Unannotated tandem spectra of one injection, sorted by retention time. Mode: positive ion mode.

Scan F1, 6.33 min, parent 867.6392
	867.6287|4
	865.7869|3
	864.2410|3
	863.6122|3
	801.5861|3
	685.4808|3
	612.4302|3
	572.9452|3
	523.2626|3
	511.4495|3
	491.3529|4
	405.1763|3
	359.2943|3
	351.0591|3
	337.2420|3
	283.2552|4
	256.2352|3
	255.2289|12
	253.7256|3
	247.8356|3
	236.1631|3
	231.1631|3
	228.2021|15
	227.2009|100
	227.1575|3
	199.1689|7
	117.0887|9
	89.0558|3

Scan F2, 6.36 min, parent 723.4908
	686.4393|6
	685.4358|25
	685.3730|2
	666.4562|3
	665.4638|9
	664.4562|44
	663.4557|100
	609.3871|3
	608.3972|11
	607.3912|45
	553.3659|2
	553.3312|3
	552.3346|11
	551.3290|27
	496.2698|8
	495.2668|13
	483.3615|1
	440.2019|3
	439.2043|6
	384.1426|2
	383.1398|2
	349.2570|2
	291.2175|2
	233.1731|4
	175.1299|6
	137.1059|5
	117.0879|4
	108.0836|3

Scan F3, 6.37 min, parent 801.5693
	801.5685|100
	799.5527|1
	798.6300|1
	797.6154|2
	291.2151|1
	244.1632|1
	233.1711|1
	228.2061|1
	227.1982|2
	175.1305|1
	117.0889|2
	115.0729|1

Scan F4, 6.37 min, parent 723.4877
	686.4373|6
	685.4343|26
	666.4650|5
	665.4586|13
	664.4560|49
	663.4531|100
	609.3992|5
	608.3951|14
	607.3926|55
	553.3304|2
	552.3314|8
	551.3279|27
	497.2709|2
	496.2650|8
	495.2664|26
	440.2073|4
	439.2037|11
	384.1425|4
	383.1382|5
	327.0820|3
	307.1099|1
	291.2166|2
	233.1753|4
	195.1467|2
	175.1330|4
	157.1203|1
	117.0885|7
	115.0708|3

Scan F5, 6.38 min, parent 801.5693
	801.5693|100
	798.6141|1
	797.6216|2
	228.2053|1
	227.2007|2
	117.0869|1

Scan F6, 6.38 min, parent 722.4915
	686.4421|4
	685.4378|14
	666.4736|2
	665.4608|11
	664.4564|47
	663.4542|100
	609.3987|3
	608.3915|12
	607.3877|31
	553.3406|3
	552.3350|8
	551.3282|30
	497.2731|2
	496.2697|7
	495.2681|16
	439.2059|6
	383.1385|2
	291.2160|2
	233.1760|3
	175.1324|7
	166.1262|3
	159.1336|2
	157.1205|3
	137.1027|2
	117.0864|6
	115.0716|2
	108.0822|2
	99.0777|1

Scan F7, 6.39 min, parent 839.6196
	837.5829|3
	837.4865|6
	835.5771|3
	780.5831|3
	779.5786|8
	755.3994|4
	504.3776|3
	494.2229|3
	448.2845|4
	437.2683|4
	359.2826|5
	352.1721|4
	349.7745|4
	337.1074|4
	313.2147|4
	283.2635|13
	263.1961|3
	261.1385|5
	255.2325|4
	228.2043|19
	227.2014|100
	204.1473|3
	200.1724|4
	176.1326|3
	173.0764|15
	159.1378|8
	117.0904|3
	108.0781|4

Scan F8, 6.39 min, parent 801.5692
	801.5698|100
	798.6210|1
	797.6174|3
	601.3954|1
	563.3762|1
	331.2274|1
	302.2082|1
	291.2140|1
	273.1857|1
	233.1737|1
	228.2021|1
	227.1994|2
	215.1434|1
	204.1578|1
	186.1208|1
	175.1310|2
	157.1172|1
	137.1046|1
	117.0888|2
	115.0727|1
	108.0823|1

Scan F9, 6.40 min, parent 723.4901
	686.4392|6
	685.4339|23
	666.4556|2
	665.4639|11
	664.5370|2
	664.4567|47
	663.4538|100
	609.3953|2
	608.3924|17
	607.3916|39
	553.3370|2
	552.3318|9
	551.3302|28
	496.2723|4
	495.2653|21
	441.2246|1
	440.2062|2
	439.2023|8
	383.1458|1
	349.2579|1
	327.0685|1
	233.1745|3
	175.1315|4
	166.1258|1
	137.1050|1
	117.0862|5
	115.0728|2
	108.0835|2

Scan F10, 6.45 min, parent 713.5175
	713.5172|100
	227.1986|1

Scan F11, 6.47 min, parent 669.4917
	669.4904|100
	667.5205|1
	667.4726|2
	666.4559|2
	639.3719|1
	610.4444|1
	505.3352|1
	496.2753|1
	255.2038|1
	247.8204|1
	244.1583|1
	234.8347|1
	233.1711|2
	227.1970|1
	224.1709|1
	197.0811|1
	195.1583|1
	186.1262|2
	177.1234|1
	175.1313|2
	160.9667|1
	157.0990|1
	147.1044|1
	144.0739|1
	137.1027|3
	118.0857|1
	117.0893|4
	101.0929|3

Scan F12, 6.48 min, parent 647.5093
	645.5174|3
	645.4722|3
	630.5643|3
	600.9114|2
	578.0517|2
	483.3561|2
	451.4038|2
	417.0729|2
	371.1583|2
	339.1059|2
	338.1057|15
	337.1651|2
	337.1080|56
	336.0686|2
	332.2545|2
	273.1917|2
	255.2306|5
	234.1859|2
	229.2128|3
	228.2018|19
	227.2011|100
	224.1926|2
	199.1720|3
	199.1476|2
	154.0977|2
	137.1062|2
	117.9578|2
	108.0765|2

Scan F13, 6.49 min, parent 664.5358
	664.5345|26
	661.4706|6
	621.4210|7
	609.4047|8
	608.3984|44
	607.3887|93
	552.3291|22
	551.3262|71
	496.2637|23
	495.2649|100
	439.2020|21
	425.3056|6
	383.1358|8
	337.1070|6
	327.0812|14
	282.2097|6
	256.2366|6
	233.1711|21
	228.2066|15
	227.1997|83
	175.1319|34
	169.1037|6
	166.1219|6
	133.0822|9
	117.0873|30
	108.0831|18
	99.0746|13
	81.0653|5

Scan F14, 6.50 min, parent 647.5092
	645.5007|2
	645.4641|2
	535.6725|2
	467.3434|2
	462.5208|2
	458.9457|2
	407.3429|2
	341.0493|2
	338.1146|5
	337.1041|67
	309.1713|2
	298.8824|2
	283.1659|2
	273.1442|2
	255.2325|8
	233.1752|2
	228.2030|24
	227.1997|100
	200.1745|2
	199.1674|3
	173.0730|2
	137.0978|2
	137.0139|2
	117.0870|2
	115.1110|2
	115.0741|5
	101.0926|2
	83.0791|2

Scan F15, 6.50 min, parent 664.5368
	664.5327|51
	661.5388|7
	609.4053|12
	608.3911|13
	607.3942|74
	553.3250|6
	552.3306|9
	551.3336|44
	542.4042|6
	496.2674|28
	495.2657|42
	469.3165|6
	440.2077|11
	439.2121|12
	309.2740|7
	309.2323|9
	291.2164|8
	233.1736|11
	228.2023|17
	227.2000|100
	199.1701|7
	175.1314|16
	166.1196|7
	137.1053|21
	117.0867|23
	108.0826|25
	101.0923|6
	99.0762|9

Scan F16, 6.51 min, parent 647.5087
	647.5077|8
	645.4900|7
	585.0468|2
	583.8702|2
	569.5139|3
	499.4693|2
	443.2579|3
	357.2155|3
	338.1063|6
	337.1057|100
	336.8028|2
	335.2162|3
	333.2010|3
	283.2668|2
	255.2335|9
	228.1985|12
	227.2020|47
	225.1257|2
	215.1540|3
	201.0142|3
	199.1665|9
	173.1167|4
	171.1342|5
	137.1031|3
	123.1194|2
	117.0888|4
	115.1093|3
	108.0828|2

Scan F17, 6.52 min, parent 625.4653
	625.4656|26
	623.0326|27
	622.0291|100
	558.0171|2
	540.0061|4
	477.9881|1
	393.9695|1

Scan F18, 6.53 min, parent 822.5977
	820.5676|14
	820.1144|14
	819.6304|10
	523.8971|10
	447.2922|12
	407.2851|14
	367.2577|11
	291.2188|47
	262.1891|17
	233.1754|71
	232.1251|12
	225.1728|11
	223.0552|11
	215.1626|11
	204.1515|46
	201.2380|11
	195.1486|13
	187.1241|10
	175.1295|100
	166.1259|24
	158.9826|14
	157.1210|12
	137.1031|21
	117.0874|50
	115.0751|15
	108.0826|47
	99.0772|11
	87.0426|14

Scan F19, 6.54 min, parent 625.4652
	625.4657|37
	623.0317|25
	622.0287|100
	558.0192|1
	540.0063|5
	477.9895|1
	393.9699|1

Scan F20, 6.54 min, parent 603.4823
	603.4813|5
	601.4838|8
	600.1986|2
	582.5297|1
	537.4868|1
	497.2713|1
	412.3828|2
	411.3758|2
	384.2585|2
	366.1375|2
	343.2078|1
	329.1667|2
	317.1776|8
	283.1026|2
	260.2301|4
	256.2336|2
	255.2321|8
	249.0752|2
	233.1779|2
	229.2058|5
	228.2022|17
	227.2000|100
	213.0182|2
	211.0222|1
	210.9835|2
	199.1726|10
	193.2004|2
	108.0820|4

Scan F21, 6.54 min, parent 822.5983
	820.9150|14
	818.5493|13
	679.4495|15
	657.4750|23
	541.3900|22
	407.2999|27
	378.2807|13
	349.2628|23
	337.1053|13
	320.7375|16
	320.2392|25
	311.2997|14
	291.2192|33
	262.1953|31
	233.1750|88
	204.1543|13
	195.1479|36
	175.1329|100
	166.1270|21
	159.1435|12
	157.1205|17
	137.1053|32
	117.0873|90
	115.0716|15
	108.0836|51
	101.0919|21
	99.0777|26
	87.0387|19

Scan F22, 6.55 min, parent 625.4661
	625.4647|25
	623.0324|28
	622.0292|100
	558.0117|1
	540.0060|4
	477.9896|2
	475.9939|1
	393.9707|1

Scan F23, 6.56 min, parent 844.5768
	844.5783|100
	842.9092|9
	842.8137|5
	842.5948|8
	842.5717|7
	842.2897|5
	842.2405|8
	842.1139|8
	841.6245|5
	841.5657|13
	840.5896|6
	802.7810|7
	563.3952|8
	544.3893|6
	505.3379|17
	360.2506|5
	316.2397|5
	282.2724|5
	274.8263|6
	273.1808|6
	260.1841|5
	243.1542|8
	227.2027|7
	195.1550|5
	182.1002|6
	166.1244|5
	117.0897|10
	115.0716|8

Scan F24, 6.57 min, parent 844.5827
	844.5814|100
	842.5949|6
	842.5513|4
	842.2471|10
	842.1155|6
	841.9213|11
	841.8795|5
	841.6655|7
	841.5983|18
	840.8579|4
	679.4739|10
	640.3638|5
	477.2430|4
	412.3523|4
	325.0556|5
	310.2969|5
	309.2740|5
	274.9750|4
	248.0293|5
	244.1617|6
	239.1530|4
	231.1613|4
	214.1223|5
	175.1353|8
	145.1098|5
	129.0894|4
	117.0871|10
	115.0712|4

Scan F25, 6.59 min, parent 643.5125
	643.5133|100
	641.5753|2
	641.4806|4
	641.3503|2
	637.8588|2
	633.2697|2
	605.3215|1
	547.4337|2
	467.3441|1
	411.3600|2
	410.3071|1
	387.2415|2
	356.0983|2
	350.2562|1
	295.1872|2
	269.1658|2
	265.1857|1
	233.1265|1
	204.1559|2
	191.1105|1
	183.1010|1
	175.1270|2
	173.1519|3
	158.1230|1
	121.1049|1
	117.0872|5
	115.1087|3
	87.0412|2

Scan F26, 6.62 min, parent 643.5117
	643.5117|100
	641.5019|3
	641.3395|1
	640.5172|1
	618.0311|1
	600.2101|1
	457.0377|1
	417.2579|1
	365.1379|1
	309.0034|1
	300.1392|1
	298.1665|1
	283.2496|1
	265.1518|1
	253.2111|1
	235.1279|1
	233.1694|2
	229.0102|1
	213.7890|1
	176.1353|1
	175.1297|2
	167.1349|1
	163.1473|1
	117.0877|3
	115.1086|2
	115.0725|1
	101.0925|1
	79.0484|1

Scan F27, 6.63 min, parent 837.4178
	837.4177|100
	793.5303|5
	738.4975|5
	737.4934|7
	680.4439|6
	679.4400|8
	525.3606|6
	473.2646|6
	438.2870|5
	378.2812|9
	355.1917|6
	337.1048|11
	317.0425|6
	295.2619|5
	293.1931|6
	291.2153|6
	273.1904|14
	262.1362|6
	233.1731|9
	229.1505|6
	215.1435|8
	195.1446|6
	175.1303|12
	157.1199|8
	117.0902|8
	115.0698|6
	108.0841|6
	81.0711|7

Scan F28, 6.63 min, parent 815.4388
	813.6432|48
	812.7867|12
	795.5278|7
	737.3474|6
	728.0037|11
	591.1857|6
	437.2190|7
	400.2406|7
	356.1924|41
	355.1923|100
	333.2045|6
	311.1666|23
	309.2752|10
	299.0581|6
	291.2150|10
	290.8812|6
	279.2419|8
	262.1940|7
	247.8289|6
	243.0664|10
	234.1790|8
	233.1674|9
	224.1716|6
	199.0421|15
	166.1281|6
	137.0969|6
	117.0876|7
	101.0940|15

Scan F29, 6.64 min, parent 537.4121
	537.4130|100
	522.4869|3
	507.8138|3
	507.7831|1
	505.4999|1
	490.8031|2
	489.8082|18
	487.8051|1
	471.7939|2
	453.7755|2
	444.8081|1
	427.7969|2
	426.8011|4
	408.7547|1
	381.7974|5
	370.2422|1
	363.7878|3
	355.0806|1
	337.8112|2
	337.0781|1
	325.8084|2
	318.7911|3
	293.1081|1
	283.8021|1
	282.2778|7
	143.0779|1
	117.0899|2
	95.0799|1

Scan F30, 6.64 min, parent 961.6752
	961.6754|100
	959.1125|5
	959.0391|3
	957.7335|8
	951.1977|3
	947.5843|3
	897.8183|3
	645.2659|2
	631.5268|3
	619.1871|3
	584.3368|3
	485.2672|3
	465.1120|3
	426.7979|3
	340.2301|3
	337.1218|4
	331.2383|4
	331.2041|4
	330.1349|4
	323.2350|2
	310.2149|3
	294.7133|3
	255.2320|7
	228.2136|3
	227.1932|13
	209.0472|3
	169.0931|4
	151.0918|4

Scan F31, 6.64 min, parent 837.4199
	837.4189|100
	835.5521|8
	808.5308|8
	807.0663|6
	795.5341|9
	621.4222|9
	582.3962|7
	563.3640|8
	522.3991|7
	391.2589|6
	382.2187|7
	346.9519|6
	337.1349|7
	331.2269|10
	305.8741|6
	297.0078|7
	291.2214|6
	255.2265|9
	215.8923|8
	215.1463|7
	204.1509|7
	157.1268|8
	137.1011|7
	133.0843|11
	117.0878|11
	115.0699|9
	108.0909|6
	75.0410|7

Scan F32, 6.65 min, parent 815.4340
	813.6409|100
	811.5617|12
	796.5388|10
	645.2841|10
	632.5719|12
	574.6688|10
	555.3672|14
	447.2935|11
	366.1532|10
	357.2097|14
	356.1930|38
	355.1898|90
	355.1414|14
	320.2362|10
	311.1699|12
	305.8629|11
	287.1925|11
	247.8262|14
	243.0626|14
	233.1691|11
	213.1121|10
	186.1206|13
	167.1355|11
	137.1049|10
	117.0899|32
	108.0864|11
	101.0744|10
	87.0416|12

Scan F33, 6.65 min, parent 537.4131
	537.4135|100
	534.4305|1
	522.4951|2
	504.4711|1
	490.8161|1
	489.8052|14
	489.7285|1
	486.0174|1
	471.7984|4
	453.8196|1
	453.7863|2
	444.8035|1
	426.7926|1
	415.8243|1
	408.7943|1
	381.7983|1
	363.7827|1
	337.0984|1
	336.8037|1
	320.1648|1
	299.3004|1
	283.2822|1
	282.2774|2
	281.2966|1
	259.1316|1
	255.1274|1
	250.2504|1
	233.2303|1

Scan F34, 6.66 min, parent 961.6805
	961.6767|100
	958.7315|2
	957.7253|7
	912.8370|2
	894.0574|2
	886.9567|4
	880.2484|2
	861.7979|2
	826.3757|2
	822.2116|3
	796.5436|2
	733.4671|2
	641.9616|2
	590.0306|2
	537.4151|3
	499.3204|2
	463.8264|2
	429.0930|3
	377.0673|3
	359.0326|2
	355.0532|3
	337.1007|4
	299.0678|3
	280.1729|3
	256.2336|2
	255.2309|5
	189.0897|3
	159.1375|3

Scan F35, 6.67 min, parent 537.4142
	537.4124|100
	507.8123|2
	504.4859|2
	490.8024|3
	489.8045|22
	472.7966|3
	471.7932|6
	444.8147|1
	427.8076|2
	426.7971|4
	416.8131|2
	408.7874|3
	382.8032|2
	381.7938|4
	379.8041|1
	363.7853|2
	354.9398|1
	336.8129|2
	318.7883|3
	299.3080|3
	283.7970|2
	283.2948|1
	282.2788|5
	281.2946|3
	277.7855|2
	250.2503|4
	208.8839|1
	185.1153|2

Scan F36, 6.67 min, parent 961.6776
	961.6784|100
	958.7074|6
	957.7174|8
	930.5470|4
	897.6796|3
	874.0945|3
	870.1757|3
	791.0530|4
	785.7703|5
	734.4804|4
	702.0466|4
	674.4387|3
	657.4326|3
	645.5635|5
	642.4713|5
	617.3396|3
	563.3723|4
	479.4383|4
	390.0750|3
	388.3163|3
	355.0668|5
	291.2208|3
	256.2555|4
	255.2297|5
	229.2188|3
	219.1414|4
	155.0074|3
	133.0818|3

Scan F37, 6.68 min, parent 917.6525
	917.6520|100
	915.6952|1
	914.6931|3
	913.6937|5
	913.5193|1
	842.5709|1
	838.0699|1
	810.5305|1
	783.5257|1
	687.7782|1
	658.1699|1
	592.2682|1
	433.2895|1
	433.2344|1
	379.0604|1
	352.2748|1
	318.2325|1
	293.2102|1
	256.2384|2
	255.2355|1
	253.1420|1
	247.0442|1
	233.1710|1
	228.2012|2
	227.1993|5
	159.1352|2
	157.1156|1
	117.0882|1

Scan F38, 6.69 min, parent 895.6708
	895.6696|9
	893.6006|8
	775.4366|6
	506.3752|6
	429.0849|7
	414.7411|6
	375.0907|6
	368.2435|10
	357.0670|6
	355.0704|12
	343.2856|8
	316.0956|7
	313.1996|8
	302.2067|14
	281.0574|7
	272.2292|6
	267.1605|9
	256.2328|9
	255.2322|100
	244.1804|8
	228.1990|15
	227.2008|54
	217.1833|6
	199.1683|18
	195.1495|6
	186.1238|8
	117.0876|11
	115.0720|6

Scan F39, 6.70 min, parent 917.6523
	917.6511|100
	915.7100|2
	914.7026|1
	913.7190|3
	913.6598|2
	873.0685|1
	859.4143|1
	765.4822|1
	749.6578|1
	708.2714|1
	702.1221|1
	689.4340|1
	547.4841|1
	371.0500|1
	361.3051|1
	329.2111|1
	324.1438|1
	284.2812|1
	256.2290|1
	255.2298|2
	228.2053|1
	217.1773|1
	199.1705|1
	191.1068|1
	176.0073|1
	137.1060|1
	117.0874|1
	115.0742|1

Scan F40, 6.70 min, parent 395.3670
	395.3720|100
	393.2070|26
	275.2687|9
	269.2062|10
	247.2430|11
	244.8921|10
	238.1989|9
	215.1549|9
	213.1361|14
	199.1429|10
	185.1297|10
	173.1323|14
	171.1148|8
	167.0423|9
	159.1141|19
	158.1063|15
	157.0957|11
	149.0596|9
	147.1145|22
	146.0992|10
	145.0999|24
	143.0812|9
	133.0962|18
	131.0728|10
	124.1136|9
	119.0811|12
	115.0569|9
	81.0674|21

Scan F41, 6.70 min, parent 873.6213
	873.6263|100
	871.6855|2
	870.5984|3
	867.8950|2
	792.5103|2
	785.0065|2
	756.3735|2
	745.4437|2
	640.4083|2
	549.4876|2
	477.7985|2
	465.3264|2
	403.2301|2
	380.7516|2
	360.1375|2
	333.1018|2
	298.6728|2
	291.2146|2
	253.1893|2
	244.1690|2
	233.1746|5
	228.2056|3
	227.2003|3
	175.1309|3
	166.1213|2
	146.1084|2
	117.0991|2
	115.0715|2

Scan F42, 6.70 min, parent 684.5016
	680.5409|11
	667.3506|10
	664.3530|13
	645.4545|11
	577.5600|10
	483.3508|12
	407.3019|12
	367.1429|25
	366.1324|13
	337.1023|17
	292.2148|11
	291.2247|24
	235.1742|13
	234.1768|16
	233.1781|20
	215.1610|17
	204.1546|20
	193.1399|11
	176.1529|9
	175.1373|15
	157.1229|14
	133.0987|10
	117.0876|100
	115.0737|23
	108.0822|52
	101.0893|10
	99.0803|20
	87.0378|18

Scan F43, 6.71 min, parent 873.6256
	873.6245|100
	871.6694|1
	871.6210|1
	871.1230|1
	870.6821|2
	869.6774|2
	857.3340|1
	792.9910|1
	693.8582|1
	673.4377|1
	415.0304|1
	387.7467|1
	349.2565|1
	321.2054|1
	300.0922|1
	275.0045|1
	256.2385|2
	255.2282|1
	228.2054|1
	227.1966|3
	226.1900|1
	176.1513|1
	175.1308|1
	173.1408|1
	171.1063|1
	133.0749|1
	117.0855|1
	101.0895|1

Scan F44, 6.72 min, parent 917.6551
	917.6569|100
	915.6959|2
	915.6098|2
	914.6603|3
	913.7020|10
	861.5841|2
	855.4090|3
	703.5339|2
	659.2892|2
	644.9968|2
	606.1096|2
	585.6874|2
	569.0599|2
	531.0430|3
	347.2548|2
	306.0458|2
	284.2525|2
	265.1921|3
	265.1285|2
	243.1152|2
	228.2008|5
	227.2001|7
	208.0967|3
	197.0510|3
	175.1319|3
	175.1106|2
	117.0867|2
	87.0361|2

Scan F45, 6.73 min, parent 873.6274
	873.6264|100
	871.6207|2
	871.1218|1
	870.6718|2
	869.6736|5
	843.0493|1
	835.7896|1
	616.8679|1
	380.2477|1
	302.2024|1
	256.2363|2
	255.2344|2
	228.1999|1
	227.1948|2
	159.1354|1
	117.0876|2
	108.0853|1
	101.0928|1

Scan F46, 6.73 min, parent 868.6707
	868.6758|100
	863.6048|10
	853.5626|8
	818.0803|8
	755.7693|10
	737.5164|8
	680.4642|10
	603.4048|11
	389.2422|8
	360.2457|9
	322.2284|9
	302.2122|19
	299.2450|8
	273.1939|10
	265.0614|8
	255.2344|82
	253.1554|8
	247.8302|9
	228.2064|16
	227.2012|71
	227.1730|10
	215.1693|12
	215.1420|10
	199.1671|10
	157.1181|9
	146.1087|12
	145.1182|22
	101.0725|8

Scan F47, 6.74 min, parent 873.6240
	873.6249|100
	872.1225|1
	871.6395|2
	871.1259|1
	870.7089|1
	870.6507|1
	869.6727|4
	836.1276|1
	825.3905|1
	778.7989|1
	622.4249|1
	585.2835|1
	561.4557|1
	534.4107|1
	438.8087|1
	365.1438|1
	309.2228|1
	299.1805|1
	291.2468|1
	283.2572|1
	271.2236|1
	262.1988|1
	256.2389|1
	255.2305|4
	228.2016|1
	227.1992|3
	133.1039|1
	117.0833|1

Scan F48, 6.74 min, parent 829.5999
	829.6024|100
	827.6727|2
	827.5975|4
	827.2101|2
	826.6170|2
	825.6052|2
	737.5084|2
	651.5687|2
	650.5884|3
	432.2858|2
	409.2535|2
	376.2654|2
	330.2126|2
	329.2438|2
	321.0563|2
	272.2360|2
	267.1740|2
	256.2343|2
	255.2354|2
	244.1617|3
	228.2006|3
	206.1427|2
	195.1474|4
	166.1352|2
	157.1026|2
	117.0897|2
	115.0713|2
	101.0957|2

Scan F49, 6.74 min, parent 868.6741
	868.6639|52
	853.5947|11
	807.6160|10
	563.3781|10
	557.3633|8
	557.2596|7
	546.7889|8
	507.3474|9
	429.2904|7
	331.9010|8
	303.2171|9
	283.2658|12
	256.2328|12
	255.2329|100
	253.2228|7
	233.1701|17
	228.2008|19
	227.1998|88
	227.1613|7
	217.1779|8
	216.1819|7
	199.1714|8
	175.1322|7
	173.0754|8
	146.1249|8
	145.1173|31
	117.0897|14
	87.0391|9

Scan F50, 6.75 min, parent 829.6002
	829.6007|100
	827.6609|1
	826.6581|2
	825.6689|2
	668.5825|1
	650.5613|1
	389.2535|1
	357.2408|1
	325.2534|1
	293.2018|1
	291.2153|1
	273.1444|1
	256.2334|1
	255.2329|1
	253.8483|1
	251.1859|1
	235.1567|1
	233.1752|1
	228.2024|1
	227.2032|1
	215.1512|1
	195.1438|1
	186.1211|1
	175.1278|1
	166.1277|1
	117.0822|1
	116.0756|1
	115.0740|1

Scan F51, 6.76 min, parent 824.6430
	824.6519|67
	822.9085|15
	822.5509|11
	822.4691|7
	822.4045|6
	822.2310|25
	815.6448|6
	799.2363|7
	554.3727|10
	543.7838|6
	473.8382|7
	427.8254|7
	370.7265|6
	289.0243|6
	281.1902|6
	255.2319|74
	233.1751|7
	232.1558|6
	227.2008|100
	215.1414|8
	204.1535|10
	175.1319|13
	166.1277|6
	158.1208|6
	157.1164|12
	117.0879|10
	115.0718|12
	87.0399|10

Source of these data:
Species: Homo sapiens
Instrument: maXis
Study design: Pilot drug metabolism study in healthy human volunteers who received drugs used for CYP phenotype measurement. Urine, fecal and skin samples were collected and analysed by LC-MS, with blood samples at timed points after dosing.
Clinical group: healthy
Material: skin
Study: DrugMetabolism
